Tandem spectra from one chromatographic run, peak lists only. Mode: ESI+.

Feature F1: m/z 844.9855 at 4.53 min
++++ above 50% of base peak | 520.3070, 538.3185, 578.3124
+++ 20-50% | 502.2986, 521.3133, 539.3250, 556.3290, 579.3163
++ 5-20% | 377.2809, 395.2899, 503.2973, 522.3082, 540.3152, 557.3314, 558.3347, 560.3043, 580.3138
+ below 5% | 504.2971, 536.3027, 576.2608, 576.2971

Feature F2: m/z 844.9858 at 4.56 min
++++ above 50% of base peak | 520.3093, 538.3212, 556.3314, 578.3134
+++ 20-50% | 502.3012, 521.3110, 539.3250, 579.3180
++ 5-20% | 377.2793, 395.2902, 503.2906, 504.3052, 522.3084, 540.3190, 557.3382, 560.3035, 561.3176, 580.3118
+ below 5% | 396.2902, 536.2877, 538.1684, 558.3433, 576.2962

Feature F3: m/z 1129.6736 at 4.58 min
++++ above 50% of base peak | 520.3069, 538.3179, 556.3295
+++ 20-50% | 521.3108, 539.3217, 578.3080
++ 5-20% | 502.2979, 503.3031, 504.3092, 518.2949, 522.3016, 536.3051, 537.3137, 540.3197, 554.3154, 557.3361, 558.3316, 574.3348, 576.3047, 579.3060
+ below 5% | 502.2379, 520.1971, 538.1728, 555.3168, 560.2997, 561.3087, 572.3149, 575.3437

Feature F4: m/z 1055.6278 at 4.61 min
++++ above 50% of base peak | 520.3078
+++ 20-50% | 464.2810, 502.2970, 504.3122, 521.3110, 522.3181, 556.3287
++ 5-20% | 465.2849, 482.2897, 500.3017, 503.2992, 505.3167, 523.3242, 538.3177, 540.3331, 557.3330, 558.3385
+ below 5% | 250.1097, 506.3159, 539.3219, 541.3350

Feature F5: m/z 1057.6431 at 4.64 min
++++ above 50% of base peak | 504.3126, 522.3237
+++ 20-50% | 505.3194
++ 5-20% | 379.2960, 464.2802, 506.3160, 520.3087, 523.3276, 540.3384, 558.3438
+ below 5% | 465.2846, 502.3065, 521.3079, 524.3289, 541.3455

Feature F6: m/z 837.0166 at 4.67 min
++++ above 50% of base peak | 504.3123, 522.3226
+++ 20-50% | 505.3156, 523.3271, 540.3329
++ 5-20% | 379.2991, 506.3140, 524.3262, 541.3370, 558.3442
+ below 5% | 559.3461

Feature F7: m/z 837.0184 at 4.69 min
++++ above 50% of base peak | 504.3130, 522.3241
+++ 20-50% | 505.3167, 523.3276, 540.3336
++ 5-20% | 379.2985, 506.3147, 524.3262, 541.3378, 558.3447

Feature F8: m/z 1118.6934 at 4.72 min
++++ above 50% of base peak | 504.3134, 522.3236
+++ 20-50% | 505.3165, 523.3276, 540.3342
++ 5-20% | 506.3154, 524.3257, 541.3372, 558.3442
+ below 5% | 379.2997, 542.3358, 559.3488, 1115.6892

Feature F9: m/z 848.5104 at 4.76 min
++++ above 50% of base peak | 504.3136, 522.3250, 580.3274
+++ 20-50% | 505.3198, 523.3290, 562.3189, 581.3301
++ 5-20% | 379.2970, 506.3133, 524.3254, 526.3029, 540.3366, 541.3374, 544.3071, 558.3393, 563.3245, 582.3289
+ below 5% | 545.3073, 559.3491

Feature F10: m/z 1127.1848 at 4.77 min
++++ above 50% of base peak | 504.3129, 522.3246, 540.3343, 558.3461, 580.3275
+++ 20-50% | 505.3186, 523.3277, 541.3397, 581.3324, 1115.6874
++ 5-20% | 506.3200, 524.3272, 542.3358, 559.3483, 560.3515, 562.3181, 575.3731, 582.3334, 1116.6963, 1117.6890
+ below 5% | 576.3681, 578.3087, 1116.5936

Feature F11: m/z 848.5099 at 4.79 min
++++ above 50% of base peak | 504.3138, 522.3249, 580.3269
+++ 20-50% | 505.3190, 523.3274, 581.3304
++ 5-20% | 379.3002, 506.3153, 524.3269, 526.3000, 540.3330, 541.3412, 544.3068, 558.3449, 562.3171, 563.3209, 582.3287
+ below 5% | 559.3431

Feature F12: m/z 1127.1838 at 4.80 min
++++ above 50% of base peak | 504.3117, 522.3241, 540.3344, 558.3447, 580.3290
+++ 20-50% | 505.3185, 523.3273, 541.3374, 581.3283
++ 5-20% | 506.3143, 524.3266, 559.3470, 560.3456, 562.3207, 575.3742, 582.3290, 1115.6895, 1116.6964, 1117.6777
+ below 5% | 542.3304, 576.3759

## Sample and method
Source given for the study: animalia
Acquired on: maXis
Preparation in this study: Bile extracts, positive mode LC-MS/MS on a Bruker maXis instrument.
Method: positive mode LC-MS/MS, maXis
Material: bile
Dataset: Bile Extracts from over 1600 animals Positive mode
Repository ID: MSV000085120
